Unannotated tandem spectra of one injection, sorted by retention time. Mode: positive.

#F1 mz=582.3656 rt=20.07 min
582.3649 100
309.2791 6
310.2825 1
89.0599 1
133.0863 1

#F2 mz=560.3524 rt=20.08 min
560.3528 100
309.2788 5
310.2819 1
89.0596 1
133.0857 1

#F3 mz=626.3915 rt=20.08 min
626.3915 100
309.2790 5
310.2818 1
89.0598 1
133.0859 1
177.1118 1

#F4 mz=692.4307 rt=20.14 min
692.4313 100
309.2788 5
626.3942 2
310.2823 1

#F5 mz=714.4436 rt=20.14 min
714.4437 100
309.2793 4
648.4047 3

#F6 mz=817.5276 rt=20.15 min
817.5270 100
815.5383 1

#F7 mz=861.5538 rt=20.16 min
861.5526 100
859.5656 2

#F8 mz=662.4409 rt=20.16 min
662.4388 100
125.9358 6
523.4702 3
394.1982 2
62.9816 1
436.2091 1
524.4741 1
309.2783 1

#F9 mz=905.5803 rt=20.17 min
905.5793 100
903.5936 3

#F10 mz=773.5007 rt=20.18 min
773.5007 100
771.5150 1

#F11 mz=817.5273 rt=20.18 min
817.5270 100
815.5402 1

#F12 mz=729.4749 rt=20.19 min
729.4741 100
662.4387 12
663.4415 4
664.4410 1
125.9357 1

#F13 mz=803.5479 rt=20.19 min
803.5482 100
184.0723 2

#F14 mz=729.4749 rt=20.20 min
729.4745 100
662.4393 11
663.4415 4
664.4409 1
125.9353 1

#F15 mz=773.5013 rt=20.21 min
773.5002 100
771.5115 1

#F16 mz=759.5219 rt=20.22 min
759.5217 100
622.4455 2

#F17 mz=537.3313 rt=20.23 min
537.3314 100
309.2793 4
87.0436 2
310.2819 1
535.3342 1

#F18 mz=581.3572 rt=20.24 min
581.3570 100
579.3598 21
309.2787 4
87.0440 3
310.2820 1

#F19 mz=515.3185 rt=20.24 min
515.3177 100
309.2783 3
87.0432 1
310.2813 1

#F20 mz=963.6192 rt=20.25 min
963.6202 100
961.6367 1
681.3654 1
309.2782 1
753.3835 1

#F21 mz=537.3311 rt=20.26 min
537.3309 100
309.2784 3
535.3328 2
87.0440 1
310.2794 1

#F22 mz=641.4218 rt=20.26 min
641.4221 100
542.4896 37
354.2072 15
543.4937 13
622.4460 13
250.2526 7
623.4487 6
308.2556 3
355.2096 3
309.2402 3
82.0649 2
544.4957 2
540.4738 2
558.4838 2
624.4493 2
396.2186 2
96.0809 2
251.2553 2

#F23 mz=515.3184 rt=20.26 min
515.3184 100
309.2787 2
87.0435 1
310.2817 1

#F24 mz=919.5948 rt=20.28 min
919.5947 100
917.6142 1
637.3403 1

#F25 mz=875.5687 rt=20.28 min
875.5687 100
873.5874 1
593.3130 1
662.4390 1

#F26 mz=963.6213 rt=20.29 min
963.6207 100
961.6362 10
960.6301 4
681.3676 1
903.5952 1
309.2790 1
753.3882 1

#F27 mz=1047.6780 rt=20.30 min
1047.6783 100
1045.6613 4
309.2794 2
765.4234 2
859.5740 2
87.0437 1
860.5742 1
837.4482 1
766.4218 1

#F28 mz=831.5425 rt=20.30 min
831.5425 100
829.5587 1

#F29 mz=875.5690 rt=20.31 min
875.5684 100
873.5875 3
593.3131 1
665.3329 1

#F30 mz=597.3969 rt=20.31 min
597.3960 100
332.2252 11
250.2523 6
309.2810 1
82.0646 1
595.3786 1

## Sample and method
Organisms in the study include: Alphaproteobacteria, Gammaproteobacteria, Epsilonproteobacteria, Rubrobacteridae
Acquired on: maXis
Preparation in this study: Cultures (100 mL, mostly ASW/HD 1:10) grown 3-5 days; biomass extracted with acetone, reconstituted in acetonitrile; UPLC C18 column, positive ESI, Bruker maXis HD QToF, data-dependent MS/MS.
This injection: extract: acetone extract of biomass; material: bacterial cells; method: C18 reversed phase, positive ESI, maXis QToF
Dataset: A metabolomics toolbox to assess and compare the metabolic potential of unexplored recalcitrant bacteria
